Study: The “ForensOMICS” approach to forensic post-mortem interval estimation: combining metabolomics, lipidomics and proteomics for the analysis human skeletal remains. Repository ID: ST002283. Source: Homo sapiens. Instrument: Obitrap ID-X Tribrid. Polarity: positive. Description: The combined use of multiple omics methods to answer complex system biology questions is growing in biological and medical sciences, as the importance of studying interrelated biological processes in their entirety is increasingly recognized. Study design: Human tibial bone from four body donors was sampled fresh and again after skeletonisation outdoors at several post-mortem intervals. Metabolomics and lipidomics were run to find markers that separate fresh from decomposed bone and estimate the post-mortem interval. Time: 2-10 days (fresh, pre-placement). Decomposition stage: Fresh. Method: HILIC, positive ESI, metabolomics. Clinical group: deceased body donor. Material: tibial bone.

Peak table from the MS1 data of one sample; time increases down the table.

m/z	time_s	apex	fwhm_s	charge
237.973	567	5.0e4	4	-
373.948	567	4.4e4	4	-
197.628	567	4.3e4	10	-
577.909	567	4.1e4	4	-
293.195	567	3.6e4	3	-
521.814	567	3.1e4	3	-
286.187	568	1.6e5	5	-
509.922	568	5.0e4	4	-
400.219	568	3.2e4	5	-
366.175	569	3.4e4	4	-
542.292	569	3.4e4	3	-
267.142	569	3.3e4	6	-
130.159	570	2.4e5	5	-
272.160	570	6.0e4	5	-
420.885	570	5.6e4	15	-
246.144	570	5.2e4	3	-
471.256	570	3.4e4	6	-
118.086	571	2.8e5	7	-
349.183	571	5.4e4	25	-
356.204	571	5.1e4	5	-
594.444	571	3.9e4	12	-
335.168	571	3.7e4	5	-
481.261	571	3.2e4	8	-
566.887	572	8.7e4	14	-
336.164	572	6.3e4	4	-
212.103	572	3.5e4	4	-
430.913	572	2.2e5	21	-
158.964	572	1.8e5	29	-
288.921	572	1.8e5	66	-
362.926	572	1.8e5	20	-
294.938	572	8.2e4	28	-
702.862	572	4.1e4	11	-
608.876	572	3.6e4	12	-
498.901	573	1.2e5	16	-
634.875	573	5.2e4	10	-
488.872	573	4.3e4	16	-
218.919	573	3.7e4	19	-
770.849	573	3.4e4	11	-
252.876	573	3.1e4	27	-
236.149	574	3.6e4	3	-
216.922	574	1.0e5	29	-
173.460	574	7.9e4	3	-
492.883	574	4.6e4	18	-
352.897	574	3.5e4	25	-
356.909	576	5.5e4	31	-
660.483	576	5.1e4	71	-
442.869	576	4.0e4	28	-
556.859	576	3.3e4	14	-
265.127	578	1.1e5	4	1
217.129	578	6.3e4	4	-
168.074	578	3.2e4	6	-
148.042	580	3.3e4	5	-
424.897	581	6.2e4	29	-
353.869	581	4.7e4	19	-
651.309	581	3.5e4	6	-
421.856	581	3.9e4	30	-
182.090	582	3.1e4	5	-
130.159	582	2.6e5	11	-
615.454	582	1.7e5	49	2
681.493	582	1.5e5	43	1
571.428	582	1.3e5	40	-
747.532	582	1.2e5	122	-
527.402	582	9.3e4	16	-
549.916	582	6.7e4	8	-
755.529	582	5.1e4	10	-
378.175	582	5.0e4	5	-
557.913	582	4.1e4	9	-
740.462	582	4.1e4	65	-
328.197	582	3.8e4	6	-
330.187	582	3.7e4	5	-
355.197	582	3.6e4	5	-
904.691	582	3.5e4	40	1
593.441	583	2.2e5	8	-
637.467	583	2.1e5	41	-
703.506	583	2.0e5	7	2
659.480	583	2.0e5	61	2
432.280	583	1.9e5	141	-
725.519	583	1.7e5	26	2
476.306	583	1.7e5	50	1
769.545	583	1.3e5	9	2
520.332	583	1.2e5	166	1
601.438	583	1.1e5	8	2
173.459	583	1.1e5	3	-
564.358	583	1.1e5	37	1
608.384	583	1.1e5	13	-
667.477	583	1.1e5	8	-
689.490	583	1.0e5	8	-
356.192	583	1.0e5	3	-
645.464	583	9.8e4	31	-
711.503	583	9.1e4	22	-
652.410	583	8.9e4	9	-
328.232	583	8.1e4	18	-
813.571	583	7.7e4	5	2
696.436	583	6.7e4	16	1
623.953	583	6.6e4	18	-
491.373	583	6.6e4	2	-
835.584	583	6.1e4	2	-
326.377	583	6.0e4	3	-
284.206	583	5.9e4	34	-
416.285	583	5.8e4	18	-
687.932	583	5.6e4	2	-
731.457	583	5.0e4	7	2
857.597	583	4.9e4	5	-
577.743	583	4.8e4	3	-
460.311	583	4.8e4	18	-
505.890	583	4.4e4	6	-
184.888	583	4.0e4	18	-
948.717	583	3.9e4	19	1
753.972	583	3.9e4	6	-
860.664	583	3.8e4	10	-
708.510	583	3.7e4	15	-
778.044	583	3.5e4	51	2
374.882	583	3.4e4	7	-
525.287	583	3.4e4	2	-
772.612	583	3.3e4	23	-
578.412	583	3.2e4	3	-
255.905	583	3.1e4	14	-
799.556	583	3.1e4	6	-
259.151	585	8.4e4	5	-
733.517	585	7.3e4	5	-
396.224	585	6.8e4	7	-
726.522	585	6.1e4	11	-
164.920	585	5.3e4	20	-
665.920	585	3.7e4	32	-
553.723	585	3.7e4	6	-
580.271	585	3.2e4	6	-
239.111	586	3.2e4	10	-
122.081	586	8.2e4	5	-
513.386	586	5.9e4	16	-
233.087	586	5.7e4	3	-
538.010	586	5.3e4	4	-
315.165	586	4.5e4	5	-
646.467	586	3.6e4	8	-
523.000	586	3.6e4	10	-
173.462	586	3.5e4	6	-
508.659	586	3.2e4	10	-
407.201	587	4.5e4	4	-
366.175	587	3.1e4	7	-
244.027	587	7.1e4	4	-
307.109	587	4.9e4	3	-
380.003	587	4.3e4	4	-
350.180	587	3.8e4	4	-
447.990	587	3.7e4	4	-
154.058	588	2.8e5	4	-
136.048	588	2.6e5	4	-
312.015	588	1.3e5	5	-
114.066	588	7.5e4	9	-
329.091	588	6.4e4	4	-
133.073	588	5.9e4	4	-
490.238	588	5.8e4	5	-
397.079	588	3.3e4	3	-
244.129	589	1.4e5	4	1
188.103	589	7.1e4	5	-
298.980	589	4.5e4	4	-
366.968	589	3.4e4	4	-
307.137	589	1.4e5	4	-
210.084	589	8.0e4	4	-
285.155	590	1.0e5	4	1
161.092	590	1.0e5	4	-
205.056	590	6.4e4	4	-
322.148	590	5.7e4	4	-
341.181	590	1.4e5	6	1
300.166	590	4.3e4	4	-
198.087	593	1.8e5	3	-
637.969	593	1.5e5	26	-
579.425	593	1.3e5	3	-
593.942	593	1.1e5	11	-
791.558	593	7.9e4	16	2
645.966	593	7.0e4	32	-
734.018	593	7.0e4	5	-
712.005	593	5.9e4	16	-
836.086	593	5.6e4	5	-
535.901	593	5.3e4	7	-
548.727	593	4.7e4	7	-
753.470	593	4.7e4	7	-
533.717	593	4.5e4	9	-
992.743	593	4.4e4	7	-
478.974	593	4.0e4	5	-
577.366	593	4.0e4	2	2
493.650	593	3.8e4	7	-
709.945	593	3.6e4	14	-
814.574	593	3.4e4	5	-
816.639	593	3.4e4	10	-
467.260	593	3.3e4	6	-
504.337	595	3.1e4	5	-
125.986	596	1.5e5	21	-
681.995	596	1.3e5	76	-
571.929	596	1.1e5	42	-
174.459	596	9.4e4	7	3
557.412	596	8.8e4	11	-
117.138	596	7.7e4	22	-
638.470	596	7.4e4	5	-
372.259	596	7.3e4	16	-
621.392	596	6.4e4	4	-
173.461	596	6.2e4	4	-
469.240	596	6.1e4	4	-
535.399	596	5.8e4	60	1
748.535	596	5.5e4	18	-
508.325	596	5.0e4	3	-
302.182	596	4.2e4	4	-
